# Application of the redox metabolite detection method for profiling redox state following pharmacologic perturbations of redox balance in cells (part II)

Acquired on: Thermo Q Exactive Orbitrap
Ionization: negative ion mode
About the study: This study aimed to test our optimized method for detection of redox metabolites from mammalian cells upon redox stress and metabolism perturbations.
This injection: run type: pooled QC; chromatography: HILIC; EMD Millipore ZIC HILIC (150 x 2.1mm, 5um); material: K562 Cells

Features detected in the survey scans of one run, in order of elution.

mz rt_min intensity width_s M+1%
166.051 1.76 6.5e4 24 -
146.025 1.76 5.7e4 9 -
796.566 1.76 5.3e4 9 -
293.143 1.76 5.2e4 9 -
226.074 1.76 5.0e4 9 -
105.019 1.76 4.8e4 19 -
206.163 1.76 4.7e4 13 -
299.259 1.76 4.5e4 6 -
233.104 1.76 4.4e4 4 -
244.985 1.76 4.3e4 9 -
234.158 1.76 3.8e4 4 -
697.485 1.76 3.6e4 13 -
522.922 1.80 1.8e5 9 23
440.953 1.80 1.7e5 10 -
332.006 1.80 1.6e5 11 -
225.186 1.80 1.3e5 7 -
334.994 1.80 1.3e5 9 -
180.013 1.80 1.3e5 9 -
485.992 1.80 1.2e5 7 -
847.007 1.80 1.2e5 9 -
506.979 1.80 1.1e5 10 -
391.025 1.80 1.0e5 10 -
239.202 1.80 1.0e5 7 -
290.990 1.80 9.4e4 7 -
135.030 1.80 8.8e4 41 -
88.004 1.80 8.8e4 35 -
166.016 1.80 8.1e4 109 -
393.023 1.80 7.6e4 10 -
215.094 1.80 7.2e4 35 -
187.062 1.80 5.5e4 63 -
259.984 1.80 5.4e4 11 -
196.025 1.80 5.4e4 39 -
260.129 1.80 4.8e4 6 -
427.307 1.80 4.7e4 9 -
249.171 1.80 4.4e4 11 -
314.079 1.80 4.3e4 12 -
258.100 1.80 4.2e4 11 -
305.019 1.80 4.0e4 9 -
285.111 1.80 4.0e4 11 -
283.132 1.80 3.2e4 11 -
317.990 1.82 1.0e5 10 -
274.000 1.82 8.7e4 9 -
416.948 1.82 7.7e4 9 -
492.963 1.82 5.0e4 6 -
584.358 1.84 1.5e5 14 23
508.906 1.84 1.3e5 7 -
213.186 1.84 1.3e5 30 -
123.902 1.84 8.4e4 17 -
199.134 1.84 6.5e4 13 -
762.553 1.84 6.5e4 15 -
165.067 1.84 6.3e4 11 -
471.977 1.84 5.8e4 9 -
90.010 1.84 5.8e4 13 -
118.927 1.84 5.7e4 48 -
149.036 1.84 5.3e4 9 -
343.261 1.84 5.1e4 4 -
464.315 1.84 5.1e4 13 -
409.236 1.84 4.8e4 13 -
353.974 1.84 4.5e4 6 -
381.204 1.84 4.4e4 4 -
364.968 1.84 4.4e4 6 -
239.068 1.84 4.1e4 6 -
295.228 1.84 3.8e4 6 -
272.115 1.84 3.3e4 4 -
251.165 1.84 3.3e4 9 -
322.998 1.84 3.1e4 6 -
270.252 1.84 3.1e4 11 -
426.969 1.87 1.1e5 28 -
480.310 1.87 9.4e4 16 -
582.343 1.87 9.4e4 11 18
436.284 1.87 8.3e4 14 -
349.977 1.87 7.9e4 6 -
176.047 1.87 7.5e4 9 -
291.124 1.87 7.5e4 11 -
200.174 1.87 6.4e4 9 -
108.020 1.87 5.8e4 9 -
277.145 1.87 5.6e4 11 -
456.940 1.87 5.4e4 11 -
435.253 1.87 5.1e4 11 -
276.011 1.87 4.6e4 6 -
271.228 1.87 4.0e4 15 -
386.183 1.87 3.5e4 6 -
330.946 1.87 3.5e4 4 -
234.158 1.87 3.2e4 4 -
309.280 1.87 3.1e4 4 -
396.962 1.87 3.0e4 9 -
314.951 1.89 5.1e4 9 -
556.327 1.91 1.7e5 16 -
456.973 1.91 9.6e4 9 -
123.934 1.91 8.8e4 37 -
124.040 1.91 8.4e4 28 -
111.009 1.91 7.2e4 11 -
97.041 1.91 7.0e4 28 -
112.052 1.91 6.7e4 9 -
189.078 1.91 5.5e4 98 -
99.926 1.91 5.4e4 63 -
299.027 1.91 4.1e4 7 -
452.279 1.91 4.1e4 13 -
249.171 1.91 3.9e4 6 -
367.065 1.91 3.8e4 6 -
354.102 1.91 3.5e4 6 -
281.116 1.91 3.5e4 6 -
229.145 1.91 3.4e4 9 -
244.120 1.91 3.1e4 4 -
226.181 1.91 2.9e4 4 -
599.321 1.91 2.8e4 13 -
243.089 1.91 2.7e4 9 -
158.127 1.94 1.1e5 39 -
354.962 1.94 1.0e5 8 -
110.025 1.94 9.9e4 89 -
163.113 1.94 7.4e4 26 -
185.119 1.94 7.1e4 9 -
258.007 1.94 6.2e4 11 -
478.294 1.94 6.1e4 15 -
242.105 1.94 5.6e4 11 -
203.057 1.94 5.5e4 11 -
226.110 1.94 5.2e4 9 -
133.087 1.94 5.2e4 11 -
498.290 1.94 5.0e4 11 -
138.944 1.94 4.5e4 24 -
216.125 1.94 4.3e4 9 -
258.100 1.94 3.6e4 9 -
356.960 1.94 3.2e4 6 -
274.131 1.94 2.8e4 13 -
227.165 1.94 2.8e4 6 -
271.131 1.94 2.7e4 6 -
265.164 1.94 2.7e4 6 -
171.060 1.98 1.9e5 9 -
175.025 1.98 1.2e5 22 -
102.056 1.98 8.4e4 93 -
99.009 1.98 7.3e4 26 -
169.087 1.98 5.8e4 72 -
320.102 1.98 5.3e4 6 -
229.073 1.98 5.0e4 9 -
120.972 1.98 4.7e4 13 -
557.331 1.98 4.4e4 15 -
256.084 1.98 4.3e4 9 -
437.268 1.98 4.2e4 6 -
695.467 1.98 4.2e4 6 -
230.105 1.98 4.1e4 15 -
256.120 1.98 4.1e4 6 -
299.150 1.98 4.0e4 9 -
225.150 1.98 3.2e4 9 -
396.088 2.00 1.4e5 10 32
689.177 2.00 1.2e5 6 43
389.028 2.00 5.7e4 6 -
544.179 2.00 3.7e4 9 -
193.048 2.02 2.0e5 9 -
395.067 2.02 1.8e5 10 19
418.069 2.02 1.2e5 10 42
255.114 2.02 9.4e4 10 -
433.048 2.02 8.8e4 8 -
109.942 2.02 8.1e4 28 -
126.020 2.02 7.1e4 98 -
161.083 2.02 6.7e4 15 -
431.069 2.02 6.1e4 6 -
115.004 2.02 5.2e4 26 -
525.119 2.02 4.9e4 9 -
229.959 2.02 4.1e4 9 -
230.997 2.02 4.1e4 6 -
286.131 2.02 3.9e4 11 -
75.045 2.02 3.8e4 11 -
333.593 2.02 3.8e4 11 -
300.935 2.02 3.5e4 6 -
247.084 2.02 3.5e4 13 -
241.181 2.02 3.3e4 9 -
234.158 2.02 3.2e4 20 -
224.094 2.02 3.1e4 9 -
626.293 2.02 3.1e4 9 -
271.095 2.02 3.1e4 6 -
299.187 2.02 3.1e4 6 -
233.104 2.02 2.9e4 22 -
266.141 2.02 2.8e4 9 -
255.100 2.02 2.7e4 11 -
423.223 2.02 2.6e4 9 -
175.063 2.05 8.7e4 80 -
119.062 2.05 8.1e4 30 -
145.052 2.05 8.0e4 26 -
146.072 2.05 7.3e4 26 -
155.108 2.05 6.8e4 104 -
157.051 2.05 6.7e4 33 -
448.308 2.05 6.3e4 10 -
159.031 2.05 6.3e4 70 -
461.038 2.05 6.2e4 11 -
207.139 2.05 6.2e4 83 -
341.281 2.05 6.1e4 11 -
157.919 2.05 5.8e4 20 -
170.997 2.05 5.5e4 30 -
169.124 2.05 5.1e4 74 -
123.020 2.05 5.1e4 54 -
170.047 2.05 4.8e4 15 -
130.051 2.05 4.8e4 65 -
254.221 2.05 4.6e4 13 -
241.145 2.05 4.4e4 23 -
136.942 2.05 4.3e4 13 -
174.067 2.05 4.2e4 9 -
147.056 2.05 4.0e4 11 -
179.057 2.05 3.9e4 15 -
253.121 2.05 3.8e4 13 -
239.129 2.05 3.6e4 15 -
